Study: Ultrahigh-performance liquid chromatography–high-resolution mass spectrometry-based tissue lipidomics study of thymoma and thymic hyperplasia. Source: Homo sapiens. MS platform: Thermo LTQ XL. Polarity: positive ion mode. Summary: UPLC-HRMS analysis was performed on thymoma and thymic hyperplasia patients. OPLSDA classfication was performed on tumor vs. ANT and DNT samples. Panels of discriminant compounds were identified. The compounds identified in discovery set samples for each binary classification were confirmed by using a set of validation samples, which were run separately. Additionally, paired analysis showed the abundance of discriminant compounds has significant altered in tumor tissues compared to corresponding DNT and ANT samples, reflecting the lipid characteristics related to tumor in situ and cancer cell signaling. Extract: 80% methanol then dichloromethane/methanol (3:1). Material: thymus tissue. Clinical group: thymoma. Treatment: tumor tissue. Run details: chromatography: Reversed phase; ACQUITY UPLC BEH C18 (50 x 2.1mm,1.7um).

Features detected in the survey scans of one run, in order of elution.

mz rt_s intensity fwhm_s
789.653 714 1.3e4 21
788.662 714 1.1e4 9
788.552 714 1.1e4 14
788.694 714 8.0e3 8
811.644 714 7.3e3 16
770.567 714 6.9e3 18
881.628 714 5.3e3 20
811.627 714 4.7e3 11
198.713 715 4.7e3 27
788.730 715 4.6e3 19
788.521 717 5.6e3 7
788.705 717 5.3e3 22
970.714 718 4.3e3 18
735.606 719 6.3e3 20
799.635 719 5.5e3 23
198.715 721 4.3e3 17
104.070 722 2.3e4 271
578.585 722 7.4e3 16
798.633 723 1.2e4 20
816.634 726 1.3e4 48
196.820 726 6.8e3 13
145.169 728 7.7e4 9
662.568 731 5.4e3 20
760.619 733 6.9e3 7
196.821 733 5.9e3 26
594.579 734 5.8e3 14
116.143 739 4.5e4 14
141.113 740 1.8e4 76
647.614 740 1.0e4 22
840.644 742 9.4e3 31
172.133 742 7.5e3 82
130.158 743 2.6e4 140
646.611 744 2.5e4 20
125.107 744 2.5e4 242
115.122 746 3.8e4 242
652.584 746 5.1e3 28
294.981 747 7.0e3 45
624.553 747 4.3e3 22
139.122 748 1.1e4 81
720.551 748 6.5e3 16
116.143 750 4.6e4 31
620.595 750 7.8e3 22
100.075 750 5.5e3 81
117.138 753 4.2e4 149
196.154 753 6.5e3 79
196.818 753 5.5e3 16
680.579 753 4.6e3 18
113.107 755 4.4e4 119
123.091 755 5.7e3 72
139.049 757 4.6e3 93
610.622 758 8.3e3 16
143.154 759 1.0e4 80
802.629 761 2.7e4 26
772.582 761 1.1e4 35
151.096 761 8.5e3 45
116.106 762 1.1e4 81
151.061 764 5.9e3 31
803.632 765 1.0e4 30
112.075 765 4.6e3 30
196.816 766 4.7e3 6
123.055 767 4.6e4 233
773.649 767 4.2e3 23
194.117 768 5.5e3 115
768.547 768 5.4e3 20
173.201 768 4.4e3 30
240.180 771 6.7e3 90
196.823 773 5.8e3 6
116.081 773 4.4e3 38
824.649 776 8.4e3 19
812.612 777 4.9e3 23
250.956 778 4.2e4 365
324.216 779 4.1e4 78
113.070 779 6.3e3 46
205.085 779 5.6e3 83
825.679 779 5.1e3 25
103.122 782 2.8e4 243
100.111 782 2.4e4 84
110.059 783 1.5e4 97
136.061 783 9.0e3 25
762.652 783 4.5e3 17
680.579 784 4.6e3 15
748.619 784 4.2e3 21
195.122 786 1.7e4 138
167.012 787 9.4e3 83
761.649 788 9.0e3 19
196.825 794 6.0e3 7
198.707 795 4.4e3 16
813.680 796 8.1e3 29
759.287 797 4.8e3 7
758.395 798 4.1e3 21
758.319 799 9.4e3 17
758.128 799 8.8e3 12
760.134 799 6.2e3 18
759.119 799 4.9e3 20
760.296 799 4.4e3 4
758.185 801 3.1e4 7
791.244 801 1.0e4 17
758.100 801 6.2e3 17
758.354 801 5.8e3 18
762.181 801 5.0e3 12
758.251 802 4.3e4 15
758.259 802 2.3e4 17
196.825 802 1.0e4 19
761.186 802 9.9e3 14
189.558 802 9.2e3 20
760.160 802 9.2e3 9
831.691 802 7.7e3 19
785.228 802 5.5e3 20
190.057 802 4.7e3 20
758.194 803 3.9e4 15
758.148 803 1.1e4 13
758.307 803 8.0e3 17
758.132 803 7.6e3 13
758.118 803 7.5e3 20
760.302 803 5.3e3 14
814.281 804 3.3e4 16
817.278 804 6.2e3 21
198.709 804 5.8e3 9
759.301 804 4.4e3 23
809.228 805 1.9e4 20
189.808 805 6.8e3 22
283.018 805 4.9e3 16
759.358 805 4.8e3 17
196.828 806 8.6e3 7
758.172 807 1.6e4 12
758.287 807 1.4e4 11
273.493 807 6.4e3 18
758.108 807 5.2e3 18
761.167 807 5.0e3 16
774.652 809 1.2e4 23
794.834 809 4.7e3 10
765.209 810 6.2e3 21
760.120 810 5.3e3 16
788.270 810 5.2e3 9
773.649 812 2.8e4 27
758.294 812 1.0e4 13
760.290 812 6.5e3 16
196.820 813 6.3e3 8
611.186 813 5.6e3 10
758.328 813 4.8e3 22
761.252 816 4.7e3 6
198.703 816 4.3e3 9
304.299 825 5.0e3 53
799.667 826 6.2e4 17
850.664 826 1.4e4 18
614.570 828 5.9e4 13
586.538 828 2.4e4 12
591.493 829 5.5e3 16
530.345 830 1.8e4 44
330.336 831 2.8e4 250
750.625 831 1.0e4 19
851.668 831 8.2e3 16
690.601 832 7.2e4 10
792.668 834 2.0e4 28
782.602 834 1.7e4 14
824.649 835 1.7e4 14
762.598 835 6.4e3 14
502.314 835 6.4e3 34
665.490 835 5.6e3 15
359.370 835 5.0e3 47
764.637 836 1.4e4 44
617.509 836 1.1e4 12
531.348 836 5.6e3 41
633.483 836 4.2e3 8
876.681 838 2.1e4 12
691.507 839 4.2e3 7
384.346 841 5.9e4 38
818.683 841 1.9e4 17
643.525 841 1.2e4 12
374.361 841 5.9e3 42
790.651 842 9.1e3 21
634.610 843 6.2e3 11
464.371 843 4.9e3 33
659.497 843 4.6e3 16
826.665 845 2.2e4 13
437.344 846 1.9e4 38
798.597 846 4.4e3 15
760.581 847 6.5e3 14
822.677 847 5.3e3 24
578.585 848 7.5e4 7
623.643 848 1.6e4 8
827.669 848 1.0e4 13
102.129 848 6.7e3 14
949.785 848 6.4e3 30
724.606 848 4.6e3 47
416.372 849 5.1e3 14
664.585 850 1.3e4 9
692.615 850 8.3e3 8
516.424 851 2.0e4 47
800.650 851 1.9e4 25
640.574 851 6.6e3 11
1108.767 851 4.5e3 7
852.680 852 2.3e4 12
848.694 853 1.1e4 21
631.619 853 4.8e3 9
716.638 854 1.7e4 9
688.606 854 1.4e4 9
874.709 854 9.3e3 19
196.825 854 9.3e3 8
762.635 855 2.2e4 10
